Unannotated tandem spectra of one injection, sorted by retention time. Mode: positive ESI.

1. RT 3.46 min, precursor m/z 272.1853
mass | 93.073 | 100.067 | 119.083 | 139.036 | 149.062 | 154.129 | 157.126 | 171.111 | 172.106 | 184.104 | 199.154 | 200.203 | 205.095 | 211.134 | 212.095 | 217.134 | 236.116 | 236.157 | 247.095 | 252.165 | 253.155 | 253.187 | 254.130 | 254.174 | 255.087 | 255.118 | 255.157 | 272.185
relative abundance | 4 | 8 | 6 | 5 | 17 | 5 | 4 | 4 | 4 | 5 | 4 | 4 | 5 | 4 | 4 | 4 | 5 | 4 | 4 | 5 | 4 | 4 | 12 | 17 | 5 | 9 | 8 | 100

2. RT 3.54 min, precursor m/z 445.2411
mass | 118.086 | 133.100 | 139.113 | 179.100 | 197.119 | 198.147 | 200.196 | 203.127 | 207.101 | 216.164 | 225.111 | 226.113 | 230.174 | 233.074 | 234.077 | 243.121 | 244.133 | 258.167 | 272.183 | 293.216 | 385.284 | 427.221 | 427.282 | 428.231 | 428.258 | 428.296 | 443.190 | 443.255
relative abundance | 9 | 9 | 14 | 15 | 10 | 9 | 9 | 57 | 19 | 11 | 67 | 16 | 19 | 100 | 18 | 67 | 9 | 38 | 12 | 11 | 12 | 10 | 10 | 19 | 35 | 14 | 14 | 30

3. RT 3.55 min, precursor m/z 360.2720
mass | 144.135 | 155.095 | 158.118 | 163.044 | 163.075 | 172.131 | 174.148 | 188.129 | 198.142 | 202.142 | 216.160 | 226.144 | 240.125 | 244.156 | 246.168 | 258.158 | 264.200 | 282.200 | 283.209 | 291.195 | 293.207 | 311.219 | 324.211 | 342.178 | 342.226 | 343.226 | 358.257 | 360.270
relative abundance | 18 | 5 | 4 | 5 | 13 | 8 | 23 | 7 | 5 | 5 | 11 | 6 | 6 | 6 | 13 | 6 | 6 | 6 | 7 | 6 | 5 | 8 | 8 | 5 | 41 | 9 | 16 | 100

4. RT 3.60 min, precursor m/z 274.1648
mass | 93.071 | 95.049 | 96.088 | 100.079 | 105.051 | 111.032 | 114.051 | 118.084 | 123.063 | 144.110 | 158.068 | 168.983 | 170.157 | 174.049 | 174.072 | 174.120 | 214.132 | 224.118 | 234.206 | 247.082 | 254.090 | 255.155 | 255.180 | 256.189 | 257.104 | 258.146 | 272.169 | 274.163
relative abundance | 6 | 6 | 5 | 7 | 5 | 5 | 7 | 5 | 6 | 6 | 7 | 5 | 6 | 6 | 8 | 5 | 5 | 11 | 5 | 5 | 6 | 15 | 10 | 8 | 6 | 10 | 6 | 100

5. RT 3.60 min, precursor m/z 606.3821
mass | 89.059 | 117.092 | 131.074 | 133.085 | 160.137 | 164.073 | 177.113 | 178.122 | 185.114 | 219.129 | 221.136 | 222.135 | 232.152 | 265.143 | 277.215 | 283.156 | 293.212 | 311.213 | 315.196 | 327.222 | 332.189 | 337.114 | 346.259 | 347.251 | 362.257 | 365.126 | 369.208 | 604.331
relative abundance | 12 | 8 | 6 | 19 | 4 | 5 | 21 | 8 | 4 | 6 | 11 | 4 | 5 | 4 | 3 | 6 | 4 | 4 | 4 | 3 | 4 | 4 | 100 | 20 | 4 | 8 | 6 | 6

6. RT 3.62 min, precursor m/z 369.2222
mass | 91.058 | 147.113 | 167.069 | 172.138 | 183.114 | 195.103 | 199.076 | 201.101 | 233.111 | 239.117 | 245.110 | 246.125 | 252.137 | 267.141 | 271.174 | 275.200 | 286.207 | 303.250 | 325.213 | 331.230 | 340.249 | 346.219 | 349.246 | 367.121 | 367.142 | 367.211 | 367.254 | 369.221
relative abundance | 3 | 3 | 3 | 4 | 4 | 3 | 3 | 4 | 3 | 5 | 4 | 3 | 3 | 3 | 3 | 4 | 3 | 3 | 3 | 3 | 3 | 3 | 3 | 5 | 5 | 48 | 17 | 100

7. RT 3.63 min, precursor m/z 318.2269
mass | 140.140 | 142.105 | 149.061 | 155.113 | 161.081 | 171.109 | 175.079 | 182.119 | 184.135 | 188.121 | 189.105 | 200.130 | 204.105 | 214.147 | 241.158 | 257.257 | 283.156 | 290.065 | 298.185 | 298.235 | 299.225 | 299.248 | 300.213 | 301.219 | 302.224 | 316.206 | 316.244 | 318.230
relative abundance | 24 | 27 | 76 | 24 | 46 | 26 | 24 | 38 | 61 | 28 | 46 | 63 | 26 | 27 | 23 | 28 | 58 | 24 | 26 | 67 | 33 | 45 | 56 | 25 | 23 | 28 | 100 | 60

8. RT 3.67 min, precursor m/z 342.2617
mass | 105.030 | 123.113 | 139.113 | 156.141 | 163.074 | 163.115 | 172.133 | 173.116 | 192.135 | 211.129 | 216.152 | 228.158 | 275.189 | 283.200 | 291.195 | 293.164 | 293.208 | 294.217 | 305.169 | 311.219 | 323.185 | 324.225 | 325.197 | 326.140 | 326.233 | 340.231 | 340.251 | 342.266
relative abundance | 15 | 8 | 23 | 12 | 100 | 10 | 18 | 24 | 8 | 20 | 8 | 11 | 9 | 13 | 11 | 10 | 48 | 13 | 8 | 20 | 9 | 8 | 18 | 9 | 9 | 15 | 17 | 61

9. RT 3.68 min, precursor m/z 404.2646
mass | 118.051 | 172.131 | 173.117 | 187.115 | 196.134 | 198.154 | 207.132 | 214.143 | 218.133 | 226.138 | 227.121 | 229.140 | 230.177 | 234.084 | 244.155 | 249.147 | 268.156 | 286.165 | 288.152 | 290.135 | 290.161 | 293.187 | 386.249 | 386.280 | 387.150 | 387.248 | 402.261 | 404.264
relative abundance | 66 | 11 | 7 | 5 | 6 | 6 | 5 | 8 | 5 | 6 | 5 | 6 | 6 | 5 | 5 | 5 | 5 | 14 | 6 | 5 | 15 | 6 | 6 | 5 | 5 | 5 | 14 | 100

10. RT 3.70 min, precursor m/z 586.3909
mass | 100.039 | 107.053 | 108.043 | 121.101 | 152.111 | 163.069 | 170.121 | 197.114 | 211.140 | 227.127 | 246.173 | 247.173 | 253.150 | 281.121 | 285.065 | 291.191 | 309.208 | 331.099 | 360.269 | 361.164 | 361.233 | 361.275 | 362.154 | 362.249 | 367.202 | 396.191 | 583.314 | 584.319
relative abundance | 5 | 5 | 6 | 4 | 6 | 4 | 4 | 5 | 4 | 12 | 35 | 4 | 5 | 4 | 4 | 7 | 5 | 4 | 100 | 7 | 13 | 24 | 4 | 9 | 4 | 4 | 4 | 6

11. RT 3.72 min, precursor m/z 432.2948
mass | 104.070 | 128.070 | 146.081 | 173.118 | 186.120 | 195.081 | 195.106 | 211.102 | 221.115 | 232.993 | 233.076 | 233.118 | 234.081 | 235.096 | 246.169 | 247.164 | 264.156 | 300.178 | 311.220 | 318.165 | 318.196 | 413.201 | 414.281 | 415.305 | 416.264 | 430.210 | 430.286 | 432.294
relative abundance | 1 | 7 | 24 | 1 | 1 | 2 | 2 | 1 | 5 | 1 | 43 | 2 | 4 | 2 | 25 | 4 | 2 | 3 | 9 | 2 | 4 | 2 | 8 | 2 | 2 | 2 | 4 | 100

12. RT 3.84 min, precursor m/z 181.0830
mass | 99.037 | 105.035 | 119.083 | 145.107 | 147.119 | 149.113 | 162.054 | 181.080
relative abundance | 15 | 14 | 12 | 27 | 16 | 15 | 15 | 100

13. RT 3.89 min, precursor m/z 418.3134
mass | 91.056 | 104.073 | 113.095 | 149.134 | 155.108 | 174.146 | 182.115 | 196.124 | 197.115 | 198.171 | 203.084 | 203.116 | 213.147 | 214.126 | 214.149 | 277.214 | 286.198 | 295.195 | 304.208 | 319.182 | 385.226 | 399.266 | 400.281 | 401.307 | 416.286 | 416.322 | 416.341 | 418.311
relative abundance | 4 | 4 | 4 | 4 | 7 | 13 | 6 | 3 | 3 | 4 | 4 | 4 | 28 | 5 | 6 | 4 | 6 | 4 | 15 | 3 | 4 | 4 | 10 | 5 | 10 | 14 | 17 | 100

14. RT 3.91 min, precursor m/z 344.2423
mass | 95.085 | 111.083 | 115.074 | 146.116 | 155.108 | 156.139 | 158.152 | 163.076 | 173.113 | 183.130 | 186.156 | 189.109 | 216.146 | 218.128 | 218.146 | 226.142 | 226.178 | 227.133 | 228.151 | 230.173 | 289.180 | 293.209 | 295.229 | 310.205 | 311.206 | 325.249 | 342.265 | 344.247
relative abundance | 12 | 19 | 9 | 36 | 10 | 10 | 22 | 89 | 13 | 15 | 12 | 17 | 9 | 12 | 18 | 19 | 13 | 13 | 12 | 20 | 12 | 17 | 9 | 8 | 9 | 11 | 33 | 100

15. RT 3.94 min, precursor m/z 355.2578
mass | 139.107 | 165.125 | 167.109 | 173.095 | 181.120 | 195.093 | 211.130 | 223.126 | 275.192 | 293.212 | 294.208 | 294.238 | 311.180 | 311.224 | 312.181 | 312.222 | 335.233 | 336.208 | 337.151 | 337.176 | 337.254 | 338.211 | 338.239 | 353.143 | 353.175 | 353.210 | 353.242 | 355.257
relative abundance | 8 | 7 | 4 | 4 | 6 | 4 | 4 | 4 | 6 | 15 | 8 | 7 | 4 | 20 | 5 | 10 | 5 | 5 | 7 | 8 | 6 | 7 | 8 | 5 | 5 | 15 | 8 | 100

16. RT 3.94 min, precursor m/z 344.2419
mass | 105.034 | 111.081 | 114.123 | 130.121 | 144.142 | 146.121 | 155.105 | 158.153 | 163.074 | 164.080 | 173.120 | 198.144 | 209.116 | 210.149 | 216.164 | 218.137 | 226.146 | 228.162 | 229.162 | 230.176 | 244.192 | 295.227 | 307.195 | 309.173 | 325.202 | 326.225 | 342.263 | 344.239
relative abundance | 18 | 18 | 27 | 14 | 18 | 11 | 10 | 18 | 100 | 10 | 17 | 12 | 14 | 24 | 17 | 18 | 16 | 36 | 12 | 16 | 25 | 15 | 12 | 10 | 11 | 11 | 67 | 68

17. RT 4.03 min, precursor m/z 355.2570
mass | 109.105 | 154.088 | 163.075 | 163.111 | 167.067 | 167.146 | 170.078 | 182.106 | 183.153 | 190.116 | 209.116 | 211.130 | 237.143 | 240.120 | 280.220 | 291.195 | 293.211 | 294.196 | 310.189 | 336.215 | 337.198 | 337.245 | 338.228 | 338.266 | 339.173 | 353.179 | 353.239 | 355.255
relative abundance | 6 | 5 | 6 | 5 | 7 | 6 | 6 | 8 | 9 | 6 | 6 | 16 | 7 | 5 | 5 | 7 | 34 | 7 | 7 | 18 | 7 | 8 | 6 | 9 | 8 | 12 | 17 | 100

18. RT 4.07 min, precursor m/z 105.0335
mass | 105.008 | 105.034 | 105.073 | 105.243 | 105.494
relative abundance | 5 | 100 | 17 | 2 | 2

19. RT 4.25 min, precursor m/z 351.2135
mass | 89.008 | 95.086 | 98.068 | 105.045 | 112.066 | 169.050 | 185.060 | 210.149 | 211.135 | 221.148 | 231.183 | 241.150 | 250.111 | 261.144 | 268.222 | 274.213 | 275.056 | 313.112 | 313.228 | 315.148 | 318.157 | 332.196 | 333.214 | 334.226 | 335.221 | 349.198 | 349.252 | 351.212
relative abundance | 1 | 1 | 1 | 1 | 1 | 1 | 1 | 1 | 1 | 1 | 1 | 1 | 1 | 1 | 1 | 2 | 1 | 1 | 1 | 1 | 1 | 1 | 1 | 1 | 2 | 9 | 1 | 100

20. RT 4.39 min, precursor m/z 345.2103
mass | 93.070 | 109.103 | 121.104 | 141.128 | 163.075 | 163.109 | 164.079 | 173.120 | 175.109 | 184.166 | 189.108 | 193.121 | 195.140 | 209.108 | 211.134 | 227.109 | 275.188 | 279.237 | 291.194 | 293.202 | 294.210 | 309.187 | 310.187 | 311.219 | 325.200 | 327.198 | 328.201 | 345.207
relative abundance | 5 | 6 | 6 | 9 | 15 | 5 | 7 | 9 | 7 | 9 | 6 | 9 | 6 | 7 | 16 | 6 | 5 | 5 | 8 | 8 | 7 | 9 | 6 | 15 | 7 | 72 | 16 | 100

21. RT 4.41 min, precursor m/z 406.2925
mass | 109.100 | 126.107 | 127.105 | 137.047 | 158.130 | 171.105 | 175.105 | 213.151 | 227.122 | 229.147 | 231.152 | 242.172 | 244.109 | 246.224 | 253.190 | 274.214 | 277.209 | 292.193 | 292.223 | 315.191 | 327.197 | 386.224 | 387.249 | 388.284 | 389.296 | 390.283 | 404.298 | 406.293
relative abundance | 4 | 3 | 3 | 4 | 3 | 3 | 3 | 8 | 3 | 4 | 5 | 5 | 3 | 3 | 3 | 13 | 4 | 4 | 6 | 5 | 4 | 6 | 5 | 13 | 6 | 3 | 4 | 100

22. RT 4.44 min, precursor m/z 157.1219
mass | 95.087 | 97.088 | 97.105 | 98.055 | 99.045 | 102.092 | 107.073 | 110.105 | 113.080 | 129.078 | 140.069 | 157.120
relative abundance | 42 | 32 | 37 | 37 | 27 | 33 | 28 | 44 | 21 | 7 | 26 | 100

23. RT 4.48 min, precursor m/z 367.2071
mass | 165.093 | 177.132 | 180.993 | 182.118 | 184.124 | 195.094 | 200.129 | 207.099 | 221.113 | 229.083 | 235.134 | 237.054 | 237.142 | 251.123 | 279.115 | 289.140 | 293.092 | 293.132 | 311.131 | 319.153 | 349.208 | 349.245 | 351.241 | 365.135 | 365.189 | 365.239 | 365.276 | 367.208
relative abundance | 3 | 3 | 4 | 3 | 4 | 9 | 3 | 8 | 9 | 3 | 3 | 3 | 3 | 3 | 12 | 3 | 3 | 12 | 3 | 3 | 7 | 6 | 7 | 52 | 19 | 3 | 3 | 100

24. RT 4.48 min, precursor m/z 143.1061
mass | 97.062 | 107.092 | 125.093 | 143.109
relative abundance | 3 | 10 | 8 | 100

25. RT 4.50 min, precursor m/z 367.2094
mass | 99.077 | 111.068 | 133.099 | 163.076 | 167.073 | 177.123 | 180.998 | 182.115 | 195.096 | 211.093 | 211.118 | 221.114 | 225.135 | 228.155 | 235.185 | 249.114 | 251.130 | 279.121 | 293.140 | 294.240 | 349.199 | 349.237 | 351.217 | 351.259 | 365.134 | 365.189 | 365.271 | 367.209
relative abundance | 7 | 5 | 10 | 5 | 6 | 6 | 7 | 6 | 13 | 6 | 6 | 9 | 5 | 5 | 5 | 5 | 7 | 8 | 17 | 6 | 11 | 11 | 5 | 8 | 98 | 47 | 11 | 100

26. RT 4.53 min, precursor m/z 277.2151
mass | 81.068 | 93.069 | 95.087 | 105.071 | 108.086 | 109.102 | 121.100 | 122.097 | 125.068 | 125.098 | 135.122 | 151.147 | 159.115 | 161.096 | 161.122 | 177.166 | 189.169 | 193.121 | 195.094 | 195.139 | 205.152 | 221.145 | 232.174 | 233.137 | 259.131 | 259.214 | 275.195 | 277.212
relative abundance | 5 | 12 | 10 | 11 | 7 | 7 | 8 | 11 | 5 | 9 | 8 | 5 | 5 | 5 | 7 | 5 | 5 | 5 | 5 | 5 | 5 | 5 | 7 | 5 | 5 | 12 | 7 | 100

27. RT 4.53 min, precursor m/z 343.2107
mass | 99.081 | 109.068 | 121.103 | 125.096 | 155.108 | 163.078 | 165.093 | 172.130 | 173.102 | 186.122 | 186.146 | 189.111 | 191.104 | 209.103 | 227.121 | 261.184 | 291.195 | 295.225 | 296.231 | 297.211 | 298.234 | 307.190 | 324.219 | 325.197 | 326.203 | 327.213 | 341.278 | 343.214
relative abundance | 11 | 14 | 15 | 12 | 10 | 82 | 12 | 17 | 10 | 14 | 31 | 14 | 11 | 14 | 53 | 13 | 13 | 13 | 23 | 16 | 24 | 14 | 13 | 82 | 19 | 17 | 100 | 51

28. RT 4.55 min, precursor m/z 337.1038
mass | 105.064 | 113.058 | 143.101 | 155.077 | 163.070 | 168.101 | 179.068 | 222.066 | 232.128 | 237.104 | 249.225 | 287.122 | 290.227 | 291.196 | 292.229 | 295.230 | 299.191 | 301.214 | 303.163 | 317.215 | 319.148 | 319.202 | 319.232 | 320.192 | 320.215 | 321.222 | 335.212 | 337.100
relative abundance | 3 | 2 | 2 | 3 | 2 | 4 | 3 | 2 | 3 | 2 | 2 | 2 | 3 | 4 | 2 | 3 | 3 | 2 | 3 | 2 | 3 | 5 | 2 | 3 | 3 | 3 | 15 | 100

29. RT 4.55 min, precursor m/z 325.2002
mass | 97.065 | 105.066 | 123.083 | 137.097 | 153.090 | 167.107 | 173.131 | 179.108 | 189.109 | 207.145 | 209.112 | 211.131 | 223.124 | 239.133 | 251.173 | 273.180 | 279.165 | 289.176 | 291.194 | 305.231 | 306.245 | 307.191 | 308.206 | 309.211 | 323.162 | 323.190 | 323.233 | 325.197
relative abundance | 21 | 20 | 21 | 24 | 21 | 25 | 19 | 21 | 24 | 19 | 33 | 31 | 32 | 19 | 20 | 27 | 20 | 84 | 52 | 29 | 23 | 41 | 25 | 24 | 36 | 31 | 42 | 100

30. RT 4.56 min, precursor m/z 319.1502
mass | 123.111 | 153.096 | 159.093 | 162.134 | 168.105 | 173.110 | 195.082 | 197.118 | 201.174 | 205.080 | 211.109 | 219.140 | 227.065 | 237.144 | 240.065 | 241.179 | 245.130 | 247.078 | 261.186 | 272.188 | 277.120 | 300.222 | 301.195 | 301.219 | 302.060 | 302.170 | 303.218 | 319.151
relative abundance | 3 | 3 | 3 | 3 | 3 | 4 | 2 | 5 | 4 | 3 | 3 | 2 | 3 | 3 | 2 | 2 | 3 | 2 | 2 | 2 | 2 | 2 | 4 | 3 | 3 | 3 | 5 | 100

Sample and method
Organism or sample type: Homo sapiens
MS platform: maXis
Study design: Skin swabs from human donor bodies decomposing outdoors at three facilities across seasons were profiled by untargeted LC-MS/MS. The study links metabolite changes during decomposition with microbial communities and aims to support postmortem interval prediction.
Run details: treatment: decomposition of donor body outdoors; clinical group: deceased; material: skin swab; extract: 80% methanol; method: reverse phase C18, positive ESI, maXis II
Study: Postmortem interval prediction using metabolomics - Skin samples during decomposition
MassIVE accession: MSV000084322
